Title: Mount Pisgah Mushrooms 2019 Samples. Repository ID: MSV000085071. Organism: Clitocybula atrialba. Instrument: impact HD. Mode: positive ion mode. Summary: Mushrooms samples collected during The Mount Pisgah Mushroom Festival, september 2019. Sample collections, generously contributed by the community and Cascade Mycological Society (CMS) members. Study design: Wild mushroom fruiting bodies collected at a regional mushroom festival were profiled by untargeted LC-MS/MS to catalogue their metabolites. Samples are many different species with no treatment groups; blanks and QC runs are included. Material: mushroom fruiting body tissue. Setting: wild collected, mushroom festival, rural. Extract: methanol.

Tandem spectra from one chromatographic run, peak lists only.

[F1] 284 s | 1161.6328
(337.2632;100)
(338.2664;26)
(339.2781;10)
(478.2891;18)
(479.2921;8)
(500.2709;14)
(522.2750;9)
(556.3022;49)
(604.3232;15)
(622.3316;21)
(640.3466;37)
(641.3488;9)
(687.2903;72)
(688.2944;18)

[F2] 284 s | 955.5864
(337.2632;100)
(338.2668;23)
(478.2883;14)
(479.2915;4)

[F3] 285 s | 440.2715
(95.0549;7)
(105.0412;7)
(144.0551;10)
(154.9874;7)
(161.0839;8)
(184.0534;6)
(225.2025;7)
(240.0860;6)
(268.2496;15)
(299.2456;100)
(300.2481;16)
(337.1968;7)
(437.3498;7)
(438.3319;11)

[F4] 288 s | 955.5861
(216.0453;5)
(263.2224;4)
(306.2674;6)
(337.2637;90)
(338.2671;20)
(417.2338;5)
(460.2775;31)
(461.2810;8)
(478.2890;100)
(479.2920;33)
(480.2948;5)

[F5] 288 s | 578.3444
(144.0772;33)
(162.0900;3)
(200.1090;6)
(236.1328;5)
(298.0933;6)
(316.1040;6)
(393.2916;4)
(436.3736;9)
(480.3645;100)
(481.3671;33)
(482.3710;5)
(498.3742;5)
(578.3440;19)

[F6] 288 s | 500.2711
(120.9391;7)
(194.9832;12)
(337.1956;5)
(337.2634;29)
(338.2673;7)
(361.2640;7)
(377.2576;6)
(439.2156;16)
(455.1820;11)
(457.2270;100)
(458.2310;24)
(473.1932;39)
(474.1966;12)
(500.2712;10)

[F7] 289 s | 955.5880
(216.0452;5)
(263.2233;5)
(306.2672;6)
(337.2638;100)
(338.2675;23)
(339.2696;3)
(417.2334;5)
(460.2774;26)
(461.2805;6)
(478.2888;94)
(479.2922;26)
(480.2951;4)
(520.3378;6)

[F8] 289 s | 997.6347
(104.0780;8)
(184.0529;17)
(502.3268;5)
(520.3378;100)
(521.3410;28)
(522.3438;5)

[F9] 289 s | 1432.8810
(104.0785;10)
(478.2884;19)
(479.2906;4)
(520.3387;100)
(521.3441;26)
(522.3466;4)
(542.3220;17)
(543.3171;7)
(623.4316;5)
(1039.6859;48)
(1040.6859;28)
(1041.6857;11)
(1061.6620;12)
(1062.6705;10)

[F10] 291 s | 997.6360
(104.0783;10)
(184.0530;18)
(313.2626;7)
(498.2795;3)
(502.3272;5)
(520.3376;100)
(521.3409;29)
(522.3445;5)
(542.3209;4)

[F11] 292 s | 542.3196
(86.0649;8)
(104.0777;46)
(146.9574;24)
(184.0525;41)
(337.2636;13)
(338.2667;4)
(439.2154;3)
(483.2442;100)
(484.2478;28)
(485.2516;5)
(542.3199;15)

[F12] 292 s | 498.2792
(88.0079;7)
(98.9546;6)
(105.0399;5)
(154.9868;15)
(172.9987;12)
(236.1330;14)
(239.2212;5)
(313.2618;100)
(314.2661;23)
(326.2589;10)
(457.2267;8)
(495.3040;30)
(496.3074;13)
(496.3610;13)

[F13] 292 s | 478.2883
(81.0379;6)
(95.0559;9)
(109.0727;5)
(140.9701;6)
(154.9865;6)
(197.0006;7)
(263.2213;5)
(306.2673;15)
(307.2711;5)
(308.2830;14)
(313.2626;10)
(337.2633;100)
(338.2668;26)
(339.2687;5)

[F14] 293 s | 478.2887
(81.0382;5)
(95.0554;8)
(105.0410;6)
(123.0901;6)
(133.0750;4)
(135.0916;4)
(140.9696;5)
(172.9980;4)
(184.0534;4)
(306.2664;15)
(307.2682;6)
(308.2841;4)
(337.2632;100)
(338.2670;23)

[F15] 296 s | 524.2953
(88.0079;7)
(98.9542;7)
(106.0209;3)
(121.0741;3)
(154.9867;16)
(172.9989;10)
(184.0526;12)
(185.0555;3)
(247.2262;3)
(265.2376;8)
(339.2791;100)
(340.2824;25)
(352.2750;11)
(353.2788;3)

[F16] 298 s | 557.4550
(95.0566;13)
(105.0413;21)
(109.0722;17)
(123.0271;12)
(124.0124;10)
(133.0770;11)
(154.0611;18)
(161.1095;11)
(175.1257;17)
(189.1440;13)
(317.2344;14)
(539.4441;10)
(555.4224;11)
(557.4541;100)

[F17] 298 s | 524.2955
(88.0807;14)
(98.9542;10)
(104.0780;21)
(124.9735;8)
(154.9866;21)
(172.9998;12)
(184.0526;100)
(185.0560;23)
(337.2646;19)
(339.2784;85)
(340.2839;24)
(352.2740;13)
(521.3390;20)
(522.3400;9)

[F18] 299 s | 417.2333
(81.0375;13)
(88.0809;16)
(95.0550;26)
(98.9542;42)
(105.0410;9)
(109.0722;15)
(121.0738;8)
(123.0896;8)
(133.0747;9)
(147.0927;10)
(154.9868;100)
(161.1098;9)
(245.2099;10)
(263.2217;22)

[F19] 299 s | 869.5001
(98.9544;6)
(151.1238;3)
(154.9867;46)
(172.9991;13)
(245.2104;19)
(246.2138;4)
(263.2221;59)
(264.2256;12)
(337.2632;100)
(338.2664;24)
(339.2692;3)
(417.2328;15)
(418.2357;4)

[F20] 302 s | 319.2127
(93.0387;5)
(95.0545;8)
(109.0361;10)
(119.0579;5)
(123.0536;45)
(135.0552;9)
(137.0710;6)
(179.1219;100)
(180.1232;7)
(265.1656;29)
(301.2004;7)
(303.2157;7)
(317.1680;8)
(319.2114;43)

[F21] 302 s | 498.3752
(144.0773;4)
(236.1327;100)
(237.1364;12)
(459.2438;4)
(480.3636;10)
(498.3752;39)

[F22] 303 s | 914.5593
(184.0527;3)
(216.0452;6)
(308.2837;7)
(339.2794;100)
(340.2825;22)
(419.2484;6)
(462.2929;21)
(463.2968;6)
(480.3044;63)
(481.3074;17)

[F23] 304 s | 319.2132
(95.0553;4)
(109.0361;10)
(123.0534;48)
(135.0546;7)
(137.0709;4)
(179.1219;100)
(180.1253;6)
(193.1382;3)
(265.1652;31)
(303.2198;4)

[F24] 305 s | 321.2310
(109.0363;9)
(123.0535;41)
(135.0546;7)
(179.1219;100)
(180.1255;10)
(265.1652;22)
(303.2195;4)
(321.2314;26)

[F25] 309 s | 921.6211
(333.1633;7)
(339.1809;23)
(351.1755;17)
(369.1873;30)
(370.1895;6)
(627.3937;100)
(628.3974;40)
(629.3983;9)

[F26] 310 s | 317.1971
(79.0235;2)
(91.0226;2)
(105.0398;4)
(109.0743;3)
(121.0692;2)
(123.0531;9)
(135.0559;4)
(144.0538;3)
(147.0927;4)
(167.0900;2)
(179.1208;13)
(237.0626;2)
(265.1619;3)
(317.1978;100)

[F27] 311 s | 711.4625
(151.0880;4)
(199.0539;4)
(277.2025;29)
(278.2060;6)
(295.2143;8)
(299.1487;6)
(321.1326;12)
(399.2433;13)
(421.2261;100)
(422.2292;12)

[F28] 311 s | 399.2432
(74.0637;3)
(83.0534;14)
(98.9544;74)
(101.0664;33)
(102.0703;5)
(105.0406;5)
(124.9730;23)
(142.9854;44)
(199.0524;100)
(200.0555;9)
(243.0835;3)
(299.1487;24)
(319.1816;3)
(337.1931;6)

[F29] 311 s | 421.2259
(81.0379;3)
(95.0554;2)
(98.9539;4)
(105.0420;3)
(141.0634;3)
(146.9570;51)
(154.9870;6)
(203.0244;11)
(221.0366;33)
(264.2267;3)
(321.1321;75)
(322.1348;9)
(337.1963;3)
(421.2258;100)

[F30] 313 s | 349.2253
(95.0559;1)
(105.0374;1)
(121.0768;1)
(135.0901;1)
(136.0857;1)
(145.0751;1)
(206.1014;1)
(209.0985;1)
(235.1149;3)
(249.1286;1)
(253.1843;1)
(265.1258;2)
(337.1976;1)
(349.2246;100)

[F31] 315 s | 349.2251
(79.0229;2)
(93.0389;2)
(105.0406;3)
(156.1142;2)
(189.0728;1)
(209.0934;2)
(235.1136;2)
(253.1812;3)
(267.1143;1)
(319.1937;1)
(337.2003;2)
(347.2034;1)
(347.2477;1)
(349.2245;100)

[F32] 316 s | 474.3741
(144.0773;6)
(236.1327;100)
(237.1358;13)
(456.3628;14)
(457.3663;5)
(471.3908;4)
(474.3740;65)

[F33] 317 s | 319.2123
(81.0370;11)
(105.0404;17)
(119.0573;15)
(123.0543;58)
(133.0773;7)
(135.0542;15)
(154.9181;7)
(179.1222;100)
(247.1551;8)
(265.1657;28)
(283.0192;7)
(299.0453;9)
(317.1971;95)
(319.2102;54)

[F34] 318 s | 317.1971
(97.0755;5)
(105.0143;5)
(105.0414;18)
(109.0739;11)
(119.0576;5)
(121.0740;7)
(123.0541;10)
(135.0534;9)
(137.1058;5)
(147.0937;10)
(179.1192;9)
(265.1644;8)
(283.0314;5)
(317.1958;100)

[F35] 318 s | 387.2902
(105.0079;25)
(105.0406;4)
(106.0114;6)
(107.0040;4)
(122.0365;7)
(196.0407;6)
(225.0261;4)
(320.2823;80)
(321.2866;100)
(322.2910;9)
(385.2515;6)
(387.2902;55)

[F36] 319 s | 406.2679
(105.0406;4)
(131.0583;7)
(136.0479;4)
(145.0766;6)
(183.0965;4)
(192.1152;7)
(197.1111;4)
(209.1140;4)
(237.1468;4)
(258.1672;6)
(342.2660;42)
(343.2679;11)
(391.2435;9)
(406.2673;100)

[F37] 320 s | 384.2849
(88.0810;29)
(95.0550;4)
(105.0074;29)
(105.0390;3)
(109.0726;4)
(122.0360;7)
(136.9073;5)
(154.9157;3)
(210.9477;4)
(228.1800;3)
(320.2840;100)
(321.2870;21)

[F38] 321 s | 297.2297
(79.0213;7)
(81.0374;17)
(83.0533;5)
(93.0394;9)
(95.0551;30)
(97.0711;6)
(107.0567;8)
(109.0723;16)
(121.0743;9)
(135.0917;9)
(169.1369;26)
(183.1172;100)
(184.1205;10)
(251.2214;11)

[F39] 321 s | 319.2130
(91.0241;5)
(95.0550;4)
(105.0399;8)
(106.0438;7)
(107.0578;5)
(119.0584;6)
(123.0543;24)
(135.0532;7)
(147.0900;4)
(161.1103;4)
(179.1217;23)
(265.1624;10)
(285.1931;8)
(319.2124;100)

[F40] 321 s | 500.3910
(144.0774;5)
(236.1326;100)
(237.1360;11)
(482.3794;19)
(483.3834;6)
(497.4066;7)
(498.3786;4)
(498.4077;4)
(500.3910;95)

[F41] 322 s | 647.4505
(317.1975;2)
(335.2090;47)
(336.2124;10)
(349.2256;6)
(350.2273;2)
(351.2389;3)
(629.4404;4)
(630.4438;2)
(647.4507;100)

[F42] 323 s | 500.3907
(236.1329;100)
(237.1369;11)
(339.2801;5)
(457.2305;4)
(480.3630;6)
(482.3794;11)
(483.3854;5)
(497.3229;5)
(497.4073;11)
(498.3757;32)
(500.3916;60)

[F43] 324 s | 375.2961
(157.0780;37)
(195.0963;29)
(197.1121;14)
(209.1132;34)
(211.1296;18)
(221.1134;14)
(223.1297;27)
(234.1222;15)
(235.1310;46)
(236.1364;15)
(249.1473;66)
(250.1547;74)
(251.1620;42)
(375.2958;100)

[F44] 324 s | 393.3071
(157.0775;63)
(195.0969;42)
(197.1117;21)
(207.0977;17)
(209.1133;46)
(211.1286;22)
(221.1152;23)
(223.1308;37)
(235.1310;66)
(249.1483;98)
(250.1544;100)
(251.1625;63)
(375.2955;88)
(376.2993;28)

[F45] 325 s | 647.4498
(317.1987;2)
(319.2108;2)
(335.2087;30)
(336.2138;5)
(349.2247;2)
(351.2001;1)
(351.2398;4)
(629.4387;4)
(630.4482;2)
(645.4283;1)
(647.4500;100)

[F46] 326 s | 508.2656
(95.0542;3)
(107.0204;53)
(108.0231;5)
(123.0169;8)
(147.0183;4)
(152.0110;5)
(164.0112;20)
(165.0312;17)
(210.0204;67)
(211.0237;9)
(316.0696;100)
(317.0724;17)
(367.3113;3)

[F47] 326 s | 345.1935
(81.0392;6)
(93.0390;3)
(95.0549;7)
(105.0391;4)
(107.0549;4)
(121.0729;8)
(125.0679;4)
(152.9978;3)
(173.1081;4)
(179.1177;7)
(215.1286;3)
(282.2275;3)
(343.2170;6)
(345.1931;100)

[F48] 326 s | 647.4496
(317.1958;5)
(319.2114;4)
(321.2279;5)
(324.2758;5)
(335.2085;71)
(336.2125;10)
(337.2219;3)
(346.2614;20)
(347.2659;4)
(349.2231;5)
(351.2467;3)
(629.4453;4)
(645.4340;10)
(647.4496;100)

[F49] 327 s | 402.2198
(81.0370;7)
(86.0647;5)
(88.0814;9)
(105.0409;23)
(109.0739;8)
(136.0135;8)
(161.1105;4)
(164.0117;64)
(165.0149;6)
(166.0267;7)
(182.0240;16)
(210.0208;100)
(211.0213;8)
(282.2646;4)

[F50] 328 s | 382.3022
(79.0211;5)
(81.0378;7)
(93.0400;5)
(95.0549;11)
(105.0408;100)
(106.0441;8)
(107.0562;5)
(109.0725;5)
(121.0742;4)
(122.0692;24)
(135.0908;5)
(148.0516;6)
(204.1209;6)
(218.1358;4)

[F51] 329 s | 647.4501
(335.2086;100)
(336.2125;20)
(647.4499;37)

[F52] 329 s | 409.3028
(131.0598;63)
(143.0611;54)
(145.0766;81)
(147.0930;54)
(157.0778;95)
(183.0956;65)
(185.1132;56)
(197.1127;100)
(223.1291;53)
(237.1467;54)
(239.1632;67)
(358.2633;55)
(391.2932;80)
(409.3012;54)

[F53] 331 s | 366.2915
(79.0223;4)
(81.0376;11)
(86.0283;100)
(87.0132;26)
(87.0307;4)
(93.0388;5)
(95.0552;14)
(104.0411;27)
(105.0414;4)
(107.0569;7)
(109.0723;6)
(121.0739;4)
(123.0887;3)
(147.0918;5)

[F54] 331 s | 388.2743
(105.0429;4)
(123.0183;7)
(145.0795;3)
(150.0310;10)
(151.0846;3)
(168.0423;23)
(178.0274;9)
(196.0401;100)
(197.0449;6)
(227.1253;4)
(276.1787;4)
(277.1782;3)
(354.2707;8)
(388.2745;56)

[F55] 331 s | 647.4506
(133.0600;3)
(317.1949;6)
(321.2296;5)
(335.2088;86)
(336.2141;19)
(337.2245;8)
(347.2084;14)
(348.2157;3)
(349.2245;5)
(353.2225;5)
(363.2400;3)
(629.4420;3)
(645.4282;7)
(647.4502;100)

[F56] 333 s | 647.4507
(333.2301;5)
(334.2318;5)
(335.2086;100)
(336.2122;20)
(337.2127;3)
(647.4498;56)

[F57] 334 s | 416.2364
(150.0308;7)
(178.0286;63)
(179.0320;8)
(196.0408;7)
(224.0378;100)
(225.0411;12)

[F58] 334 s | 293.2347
(67.0199;20)
(79.0215;25)
(81.0377;100)
(93.0390;33)
(95.0546;98)
(107.0567;29)
(109.0726;64)
(119.0588;16)
(121.0734;26)
(131.0588;21)
(133.0758;22)
(135.0906;40)
(159.0929;27)
(173.1088;21)

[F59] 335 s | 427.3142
(95.0554;56)
(105.0416;95)
(107.0570;60)
(122.0697;63)
(133.0753;77)
(145.0768;77)
(173.0743;87)
(191.0846;62)
(236.0763;59)
(243.1210;100)
(399.3163;65)
(409.3027;71)
(410.2994;61)
(427.3153;98)

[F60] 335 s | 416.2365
(150.0309;10)
(151.0155;3)
(178.0285;72)
(179.0318;8)
(180.0433;3)
(196.0407;8)
(224.0379;100)
(225.0411;11)

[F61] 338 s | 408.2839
(145.0777;4)
(157.0776;8)
(171.0941;13)
(192.1162;7)
(195.0969;6)
(235.1306;8)
(236.1010;5)
(263.1280;5)
(264.1366;5)
(344.2819;30)
(345.2876;7)
(361.2439;18)
(393.2624;6)
(408.2828;100)

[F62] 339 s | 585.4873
(95.0547;15)
(105.0412;16)
(119.0580;11)
(121.0744;14)
(123.0892;16)
(133.0751;14)
(135.0908;14)
(145.0772;19)
(159.0942;14)
(175.1253;13)
(189.1430;14)
(201.1436;13)
(553.4579;17)
(585.4857;100)

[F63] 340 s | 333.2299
(81.0369;6)
(95.0550;8)
(107.0544;7)
(109.0365;9)
(109.0733;8)
(123.0531;54)
(124.0587;5)
(135.0518;6)
(137.0705;15)
(179.1216;100)
(187.1273;7)
(279.1795;14)
(303.2149;8)
(333.2279;23)

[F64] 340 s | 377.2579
(105.0406;50)
(157.0779;100)
(158.0815;13)
(159.0936;52)
(171.0962;15)
(183.0948;14)
(197.1120;13)
(235.1325;12)
(250.1559;12)
(251.1629;17)
(252.1706;18)
(357.2297;28)
(358.3008;32)
(375.2967;26)

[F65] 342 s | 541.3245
(86.0284;7)
(130.0238;19)
(174.0333;9)
(176.0489;19)
(218.0268;19)
(220.0426;56)
(221.0461;8)
(236.0388;7)
(237.0702;8)
(246.0228;10)
(264.0356;79)
(265.0385;11)
(281.0630;100)
(282.0666;18)

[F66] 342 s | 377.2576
(157.0776;30)
(195.0977;18)
(207.0975;14)
(208.1068;14)
(209.1140;23)
(211.1295;13)
(223.1308;22)
(235.1306;40)
(236.1370;12)
(249.1472;43)
(250.1549;44)
(251.1633;30)
(375.2954;52)
(377.2569;100)

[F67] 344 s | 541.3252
(86.0285;8)
(130.0237;19)
(174.0332;7)
(176.0485;21)
(218.0266;23)
(220.0424;59)
(221.0467;7)
(236.0380;7)
(237.0698;10)
(246.0240;10)
(264.0352;83)
(265.0373;11)
(281.0627;100)
(282.0638;14)

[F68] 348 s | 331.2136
(81.0396;3)
(105.0406;5)
(123.0232;4)
(124.0591;3)
(135.0561;3)
(143.0499;4)
(149.1082;5)
(186.0700;11)
(240.2527;3)
(259.1622;5)
(331.2136;100)

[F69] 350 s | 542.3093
(81.0377;3)
(174.0332;8)
(176.0130;6)
(218.0266;22)
(220.0429;33)
(221.0460;4)
(236.0392;10)
(264.0352;33)
(265.0384;4)
(281.0645;5)
(282.0471;100)
(283.0504;14)

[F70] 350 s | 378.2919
(118.0576;10)
(142.0526;13)
(150.1042;17)
(157.0782;81)
(158.0818;9)
(159.0933;39)
(160.0971;13)
(192.1190;22)
(262.2013;100)
(263.2072;17)
(280.2127;60)
(330.2690;25)
(360.2805;9)
(376.2762;21)

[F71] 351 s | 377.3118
(107.0569;6)
(121.0745;6)
(142.0518;7)
(149.1087;9)
(157.0775;100)
(158.0820;13)
(159.0934;55)
(160.0971;7)
(171.0943;10)
(251.1649;10)
(252.1708;9)
(253.1783;8)
(375.2968;5)
(377.3122;59)

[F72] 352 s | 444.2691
(164.0121;5)
(178.0649;9)
(206.0620;62)
(207.0669;7)
(224.0726;5)
(252.0710;100)
(253.0739;17)

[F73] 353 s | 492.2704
(91.0234;16)
(131.0236;4)
(152.0106;4)
(254.0658;9)
(272.0777;5)
(300.0739;100)
(301.0772;18)

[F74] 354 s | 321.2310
(93.0392;6)
(95.0547;8)
(107.0564;6)
(109.0356;9)
(121.0744;7)
(123.0533;100)
(124.0559;6)
(135.0548;13)
(137.0704;11)
(179.1208;23)
(265.1648;84)
(266.1690;11)
(303.2184;11)
(321.2308;57)

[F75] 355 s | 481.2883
(121.0725;2)
(224.0374;3)
(337.2628;4)
(338.2687;2)
(339.2806;2)
(355.2143;51)
(356.2183;9)
(373.2277;2)
(478.2885;2)
(479.2798;3)
(479.3461;3)
(481.2886;100)

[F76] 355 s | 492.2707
(70.0314;3)
(86.0652;10)
(91.0222;12)
(116.0432;16)
(131.0243;5)
(152.0099;4)
(226.0696;3)
(254.0646;8)
(300.0735;100)
(301.0778;14)
(337.2609;4)
(348.3134;4)
(449.3004;6)
(489.3008;3)

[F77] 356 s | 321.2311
(93.0389;6)
(95.0549;11)
(107.0568;5)
(109.0362;10)
(109.0729;6)
(119.0580;5)
(123.0537;23)
(135.0548;9)
(179.1218;100)
(180.1251;12)
(193.1385;7)
(265.1653;10)
(303.2195;5)
(321.2311;38)

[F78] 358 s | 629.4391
(235.1133;4)
(317.1972;19)
(318.2006;4)
(319.2125;17)
(320.2157;3)
(325.1991;4)
(335.2086;45)
(336.2124;7)
(337.2214;2)
(353.2196;12)
(354.2241;3)
(613.4445;4)
(627.4221;2)
(629.4388;100)

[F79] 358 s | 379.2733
(100.0464;6)
(107.0562;8)
(109.0705;8)
(119.0590;7)
(155.0621;8)
(157.0787;26)
(158.0810;8)
(159.0944;6)
(197.1173;9)
(208.1871;7)
(252.1656;6)
(377.2569;17)
(377.3106;8)
(379.2734;100)

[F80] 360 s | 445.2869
(88.0801;4)
(90.0227;1)
(95.0554;2)
(107.0574;1)
(147.0926;1)
(165.0299;22)
(166.0327;2)
(183.0429;5)
(206.0650;4)
(252.0704;7)
(254.0669;2)
(303.2143;1)
(443.3045;1)
(445.2859;100)

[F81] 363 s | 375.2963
(157.0775;18)
(193.0823;10)
(195.0954;15)
(197.1144;17)
(209.1139;17)
(222.1226;10)
(223.1289;17)
(225.1434;11)
(234.1247;9)
(235.1308;33)
(249.1474;53)
(250.1553;64)
(251.1612;25)
(375.2948;100)

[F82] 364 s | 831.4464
(132.0754;5)
(135.0889;3)
(184.0530;17)
(254.0124;6)
(268.0291;16)
(285.0589;32)
(487.2401;5)
(575.4982;14)
(639.2565;12)
(640.2526;6)
(653.4828;3)
(814.4240;8)
(815.4256;4)
(831.4471;100)

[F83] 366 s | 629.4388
(235.1132;7)
(315.1943;3)
(317.1975;100)
(318.2016;20)
(319.2071;5)
(335.2090;61)
(336.2091;9)
(337.2199;4)
(531.4002;6)
(627.4214;3)
(629.4383;57)

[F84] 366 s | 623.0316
(289.9287;7)
(331.9421;14)
(353.9469;5)
(393.9636;21)
(413.9706;14)
(415.9653;15)
(455.9826;13)
(457.9798;7)
(475.9908;21)
(477.9832;35)
(540.0033;97)
(541.0040;8)
(558.0157;33)
(623.0319;100)

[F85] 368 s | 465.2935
(105.0417;6)
(132.0294;3)
(231.0820;22)
(345.2254;5)
(355.2171;14)
(356.2248;14)
(447.2812;3)
(449.2935;5)
(462.3203;16)
(463.2231;3)
(463.2792;8)
(463.3136;8)
(463.3712;4)
(465.2918;100)

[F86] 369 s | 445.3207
(95.0536;6)
(105.0404;8)
(123.0534;6)
(123.0898;4)
(147.0951;5)
(180.0826;5)
(206.0615;9)
(227.0882;6)
(229.1030;7)
(252.0698;26)
(335.2125;8)
(409.3018;6)
(443.3163;10)
(445.3185;100)

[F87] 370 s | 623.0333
(289.9327;5)
(331.9440;6)
(351.9520;7)
(393.9635;13)
(413.9697;9)
(415.9651;9)
(455.9804;10)
(457.9812;5)
(475.9890;16)
(477.9852;29)
(540.0031;78)
(541.0062;9)
(558.0142;25)
(623.0311;100)

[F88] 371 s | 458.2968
(168.0429;4)
(194.9825;2)
(196.0403;23)
(220.0420;7)
(220.0774;7)
(221.0794;2)
(264.0827;2)
(266.0517;7)
(266.0871;27)
(267.0897;4)
(337.2620;3)
(414.2709;3)
(455.3075;2)
(458.2976;100)

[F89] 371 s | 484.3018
(150.0303;3)
(178.0285;34)
(179.0314;3)
(196.0412;4)
(224.0375;100)
(225.0407;12)

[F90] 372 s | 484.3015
(150.0309;3)
(178.0284;39)
(179.0318;4)
(196.0408;4)
(224.0376;100)
(225.0407;11)

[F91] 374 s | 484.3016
(150.0304;4)
(178.0286;41)
(179.0311;3)
(180.0440;4)
(196.0408;6)
(224.0376;100)
(225.0419;12)
(315.2210;4)
(482.3225;10)
